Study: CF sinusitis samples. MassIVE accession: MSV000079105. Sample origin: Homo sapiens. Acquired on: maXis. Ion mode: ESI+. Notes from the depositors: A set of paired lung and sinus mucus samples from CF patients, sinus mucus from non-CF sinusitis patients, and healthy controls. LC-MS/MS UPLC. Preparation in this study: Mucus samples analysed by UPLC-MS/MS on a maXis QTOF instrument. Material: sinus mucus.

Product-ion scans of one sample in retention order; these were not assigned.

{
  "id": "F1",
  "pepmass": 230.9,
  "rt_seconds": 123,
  "masses": [98.0,107.0,116.9,123.0,132.9,138.9,140.9,147.4,151.1,156.9,162.0,163.4,163.9,164.9,168.9,178.9,182.9,193.9,194.9,196.1,198.0,199.9,200.9,210.0,212.9,213.1,215.0,230.9],
  "heights": [404,341,352,341,352,277,421,300,306,427,306,347,375,410,572,647,387,364,797,300,329,375,999,364,600,370,312,375]
}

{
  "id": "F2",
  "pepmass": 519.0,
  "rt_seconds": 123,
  "masses": [137.1,303.5,335.1,366.9,367.4,381.8,384.8,390.8,393.5,404.5,407.4,407.8,408.8,424.5,425.8,427.8,434.9,442.5,446.9,449.5,454.8,455.8,468.7,474.8,492.8,498.5,498.5,508.0],
  "heights": [508,580,379,419,500,564,653,524,524,411,459,411,451,427,467,491,830,556,483,508,411,628,685,379,653,395,999,580]
}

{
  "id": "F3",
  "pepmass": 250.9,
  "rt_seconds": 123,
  "masses": [114.0,117.0,119.0,138.0,162.9,164.9,171.0,173.5,173.9,186.9,191.9,192.9,194.9,200.9,201.9,205.1,208.4,212.9,213.9,216.4,216.9,222.9,230.9,233.4,234.9,239.1,239.4,250.9],
  "heights": [430,337,353,420,403,519,337,375,381,386,359,359,706,773,800,420,364,673,409,375,828,464,342,353,999,420,342,458]
}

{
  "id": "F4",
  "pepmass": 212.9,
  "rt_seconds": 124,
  "masses": [89.0,98.0,100.0,107.0,116.0,116.5,116.9,118.0,118.9,125.0,126.0,127.5,133.9,134.0,134.5,134.9,135.0,136.0,141.0,143.0,143.0,143.5,146.0,155.0,173.0,174.0,175.0,212.9],
  "heights": [357,598,209,790,537,193,334,225,241,922,199,215,199,999,206,379,385,212,260,199,678,231,235,196,235,218,222,196]
}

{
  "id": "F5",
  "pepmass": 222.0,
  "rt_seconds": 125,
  "masses": [97.1,101.9,102.0,109.1,134.9,135.9,141.0,153.0,155.0,156.5,159.0,161.0,162.9,164.9,171.0,172.0,172.0,177.0,178.4,180.0,181.9,183.0,184.0,190.6,191.9,194.9,202.4,212.9],
  "heights": [297,297,364,291,640,489,338,999,380,333,323,286,702,385,489,343,411,312,307,291,370,323,291,370,395,333,385,338]
}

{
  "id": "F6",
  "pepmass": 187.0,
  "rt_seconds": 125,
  "masses": [89.9,98.0,98.0,107.0,108.0,116.9,117.0,121.0,121.1,125.0,125.5,127.0,134.0,134.0,134.0,134.5,134.9,135.0,135.9,136.0,139.0,141.0,144.0,151.0,153.0,158.0,177.0,186.9],
  "heights": [288,353,278,302,278,467,335,311,306,905,335,457,302,297,306,306,339,292,415,330,405,438,288,316,509,316,999,292]
}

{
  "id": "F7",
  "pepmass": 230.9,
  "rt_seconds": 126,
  "masses": [114.0,116.9,119.0,134.0,140.9,142.0,148.9,153.5,157.9,158.9,162.0,162.9,164.0,166.9,167.9,176.9,182.9,182.9,183.4,190.9,194.9,195.0,199.9,201.0,201.4,201.9,208.4,230.9],
  "heights": [508,490,598,482,508,544,544,598,490,544,544,553,562,490,669,553,490,482,535,651,678,571,518,544,955,553,571,999]
}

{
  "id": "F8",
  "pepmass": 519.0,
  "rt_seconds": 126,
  "masses": [258.1,291.9,329.5,339.5,346.9,377.5,386.5,399.8,407.8,411.9,415.5,419.8,420.3,423.9,424.5,425.0,427.8,434.8,442.5,444.8,451.8,457.8,461.8,472.8,475.0,498.5,499.5,507.5],
  "heights": [421,406,507,617,445,593,445,468,429,406,648,476,437,578,468,453,406,476,999,429,421,593,468,421,421,437,570,640]
}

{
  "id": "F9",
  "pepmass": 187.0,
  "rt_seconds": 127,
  "masses": [98.0,99.0,109.0,114.9,116.0,117.0,118.9,120.0,123.0,123.9,125.0,126.0,126.9,134.0,134.5,134.9,135.0,140.9,141.0,144.0,146.0,157.0,159.0,160.9,167.0,175.0,177.0,187.0],
  "heights": [484,636,500,507,999,734,484,439,779,447,515,522,522,931,439,840,999,492,538,840,538,553,825,605,492,840,620,439]
}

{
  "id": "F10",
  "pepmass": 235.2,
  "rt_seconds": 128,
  "masses": [101.0,130.9,139.0,147.5,148.9,153.0,157.9,160.9,166.4,168.9,173.9,178.9,182.9,183.4,183.9,184.1,191.9,197.4,198.9,200.9,200.9,205.4,215.3,216.9,217.9,218.9,230.9,234.9],
  "heights": [245,233,301,323,241,250,271,271,267,392,237,284,327,241,233,293,327,293,487,349,263,284,267,831,241,487,267,999]
}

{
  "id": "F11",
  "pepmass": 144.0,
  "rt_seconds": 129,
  "masses": [89.0,90.0,98.0,102.0,106.9,107.0,107.1,116.3,116.9,120.9,125.0,134.0,134.9,138.9],
  "heights": [348,299,999,220,215,279,294,108,680,279,69,328,558,333]
}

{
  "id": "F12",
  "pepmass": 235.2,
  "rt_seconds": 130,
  "masses": [86.1,108.1,116.9,125.9,141.9,153.0,160.9,167.9,171.0,174.0,175.0,177.9,178.9,180.9,182.9,186.9,188.0,196.4,198.9,200.9,202.0,203.9,204.9,209.4,216.9,216.9,218.9,234.9],
  "heights": [517,446,383,425,468,460,404,453,390,439,432,425,418,701,503,432,390,539,418,581,999,397,439,439,687,808,701,701]
}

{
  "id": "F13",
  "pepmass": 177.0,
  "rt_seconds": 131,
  "masses": [99.0,101.0,102.0,103.1,110.0,116.9,120.0,121.0,122.9,134.9,139.0,139.2,141.0,142.0,147.5,149.0,151.0,153.0,156.0,157.0,158.0,158.0,159.0,160.0,161.0,171.0,175.0,177.0],
  "heights": [223,181,191,213,204,589,264,172,967,318,541,204,999,216,181,172,382,398,185,398,204,194,779,181,162,169,484,709]
}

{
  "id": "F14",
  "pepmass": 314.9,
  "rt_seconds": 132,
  "masses": [186.9,205.2,215.9,219.9,225.9,233.1,243.9,243.9,248.0,248.9,252.4,255.4,258.9,260.9,263.9,264.9,269.9,270.9,273.9,276.9,278.9,278.9,292.4,294.9,295.9,297.0,297.9,312.9],
  "heights": [484,437,429,523,445,460,445,593,523,429,437,515,492,445,507,671,679,484,437,999,632,523,531,679,531,500,468,695]
}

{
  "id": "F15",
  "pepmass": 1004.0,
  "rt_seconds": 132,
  "masses": [159.0,701.7,778.7,802.2,802.7,829.7,832.7,837.6,838.7,870.1,883.5,889.6,891.7,916.6,922.0,923.6,940.4,943.6,944.0,944.1,945.0,945.1,945.1,945.8,946.0,946.1,946.4,950.9],
  "heights": [144,134,201,64,332,64,111,148,101,161,194,80,131,228,80,127,97,104,999,70,362,127,171,74,194,221,87,107]
}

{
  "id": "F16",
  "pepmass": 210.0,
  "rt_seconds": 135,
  "masses": [89.0,98.0,99.0,100.0,107.0,107.5,116.0,116.5,116.9,120.9,123.0,125.0,127.9,134.0,134.1,134.9,141.0,143.0,147.9,155.0,159.0,164.0,164.9,167.6,169.0,171.0,173.0,177.0],
  "heights": [278,143,145,180,360,145,999,180,254,154,367,547,228,423,141,404,430,287,150,148,237,374,145,150,185,143,152,259]
}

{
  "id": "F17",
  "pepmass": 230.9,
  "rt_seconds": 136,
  "masses": [101.0,118.9,131.0,132.9,146.9,150.9,155.9,162.9,162.9,168.9,172.4,173.0,173.9,176.9,178.9,183.9,186.9,191.9,193.0,194.9,199.4,200.9,201.9,210.5,212.9,215.5,217.4,230.9],
  "heights": [309,291,321,315,428,369,380,303,446,999,387,410,315,440,297,375,636,369,410,297,482,719,369,363,369,303,309,339]
}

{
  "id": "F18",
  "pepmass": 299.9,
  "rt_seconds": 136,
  "masses": [153.0,162.0,164.9,194.0,204.9,206.4,212.9,230.9,231.9,233.9,234.4,241.0,248.9,250.4,252.9,252.9,257.3,257.4,257.9,258.2,258.9,260.9,267.0,269.9,269.9,270.9,273.0,280.9],
  "heights": [517,508,579,675,500,552,491,683,657,543,500,482,780,535,570,552,614,500,579,491,614,999,473,570,894,806,508,526]
}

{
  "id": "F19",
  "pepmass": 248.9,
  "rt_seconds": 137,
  "masses": [95.1,98.0,107.0,116.9,134.9,147.9,153.0,154.5,154.9,155.0,162.9,164.9,165.0,167.9,173.0,174.4,181.0,181.9,182.9,189.9,191.9,194.9,201.9,204.9,208.9,210.0,212.9,238.9],
  "heights": [450,466,516,682,458,608,466,466,450,500,849,824,458,466,541,658,458,500,508,516,999,500,483,475,566,566,791,549]
}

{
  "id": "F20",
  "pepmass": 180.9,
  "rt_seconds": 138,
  "masses": [98.0,98.9,113.0,116.9,118.9,120.9,121.0,124.1,132.0,134.9,136.9,138.0,141.0,142.0,144.4,147.0,151.0,153.0,155.0,159.0,161.1,162.9,169.0,171.0,177.0,178.9],
  "heights": [719,286,153,865,274,325,484,204,363,999,223,293,344,108,95,261,312,630,331,484,204,197,331,274,407,439]
}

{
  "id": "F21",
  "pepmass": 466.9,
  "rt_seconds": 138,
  "masses": [272.9,292.9,297.9,300.9,311.8,313.4,314.9,328.0,328.9,331.9,334.9,352.9,359.9,361.4,361.5,366.9,368.9,369.4,370.9,371.9,372.9,375.5,385.9,386.5,387.4,394.8,400.8,425.9],
  "heights": [276,271,258,262,249,280,285,249,285,362,339,366,316,253,253,312,253,312,999,682,276,280,335,253,276,276,262,253]
}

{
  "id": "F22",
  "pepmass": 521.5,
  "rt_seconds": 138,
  "masses": [309.8,314.9,339.5,356.1,359.3,361.9,365.9,366.9,368.5,394.4,395.2,397.9,398.9,400.8,425.8,427.5,436.8,442.5,448.3,451.5,452.5,453.8,456.3,458.3,458.8,479.8,480.5,507.5],
  "heights": [326,506,326,416,354,465,395,430,368,375,506,333,423,375,368,361,423,999,430,361,437,381,402,395,402,354,347,444]
}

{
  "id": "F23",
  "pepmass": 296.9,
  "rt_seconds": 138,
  "masses": [101.9,122.1,137.0,162.9,173.1,182.9,185.9,186.9,203.9,212.9,214.9,216.9,225.4,225.4,228.4,230.9,241.5,260.9,261.4,261.9,269.9,270.4,271.9,278.9,280.9,283.0,294.9,296.9],
  "heights": [432,383,432,765,460,460,524,482,390,510,397,383,460,453,432,786,482,524,425,475,531,475,489,800,390,439,404,999]
}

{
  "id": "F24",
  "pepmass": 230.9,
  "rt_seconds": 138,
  "masses": [99.0,100.9,101.0,115.0,116.0,116.9,125.0,131.4,135.0,137.9,141.0,147.4,156.9,160.9,160.9,168.9,178.9,181.9,182.9,183.4,194.9,196.9,198.9,199.4,204.9,208.4,212.9,217.9],
  "heights": [447,583,477,401,416,772,379,515,469,507,386,492,386,401,439,492,454,431,999,462,454,515,431,878,681,522,651,416]
}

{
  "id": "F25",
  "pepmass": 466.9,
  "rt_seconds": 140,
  "masses": [101.9,269.9,274.9,285.9,303.4,310.9,311.8,320.9,322.4,329.9,330.2,334.9,336.9,337.9,352.9,354.3,368.9,370.9,371.3,374.9,388.9,393.1,399.2,401.4,405.2,409.9,428.8,443.2],
  "heights": [518,474,401,438,430,707,496,438,438,831,576,999,401,408,605,460,962,904,474,394,700,525,438,510,481,489,430,394]
}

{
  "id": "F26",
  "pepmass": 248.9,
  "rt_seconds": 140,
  "masses": [116.9,134.9,136.9,140.9,146.0,156.0,158.9,161.0,162.9,163.4,165.9,173.0,174.9,176.9,177.9,180.9,182.9,191.9,195.9,199.9,200.9,201.9,208.4,208.9,212.5,212.9,217.0,246.9],
  "heights": [466,474,550,440,423,440,466,500,449,533,559,466,432,719,719,719,533,576,652,576,999,677,550,618,550,567,423,508]
}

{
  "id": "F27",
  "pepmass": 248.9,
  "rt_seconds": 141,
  "masses": [84.0,118.1,132.9,136.9,146.9,153.0,155.0,155.4,155.9,158.9,160.9,165.4,183.1,184.9,185.1,197.5,200.9,208.9,209.9,213.9,215.0,224.3,225.4,232.9,237.9,239.9,243.0,246.9],
  "heights": [470,731,537,604,470,418,500,455,552,999,522,432,574,462,425,418,619,470,507,462,515,507,515,425,432,552,589,455]
}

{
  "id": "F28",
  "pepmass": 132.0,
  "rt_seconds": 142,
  "masses": [98.0,116.0,116.9,118.9,120.9,125.0,125.5],
  "heights": [400,624,999,483,475,500,425]
}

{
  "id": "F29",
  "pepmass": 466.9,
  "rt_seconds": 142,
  "masses": [292.9,294.4,304.8,314.9,316.9,318.9,320.9,322.2,330.4,334.9,339.9,341.8,349.9,352.9,354.4,354.5,359.9,366.9,368.9,370.9,371.8,371.9,385.9,386.9,388.9,397.4,397.8,448.4],
  "heights": [260,271,253,189,294,207,196,222,234,253,215,256,222,999,253,317,256,253,226,460,245,249,230,226,211,200,234,192]
}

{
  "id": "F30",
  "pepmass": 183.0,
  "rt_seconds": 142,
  "masses": [89.0,95.1,98.0,101.0,101.9,102.9,107.0,107.5,116.0,116.9,117.0,118.9,125.0,126.0,128.1,128.4,134.0,134.0,134.9,139.0,141.0,143.0,143.9,155.0,157.0,171.0,175.0,177.0],
  "heights": [492,197,661,267,193,200,454,186,464,211,222,218,999,186,239,250,837,215,401,320,229,461,257,197,193,215,229,222]
}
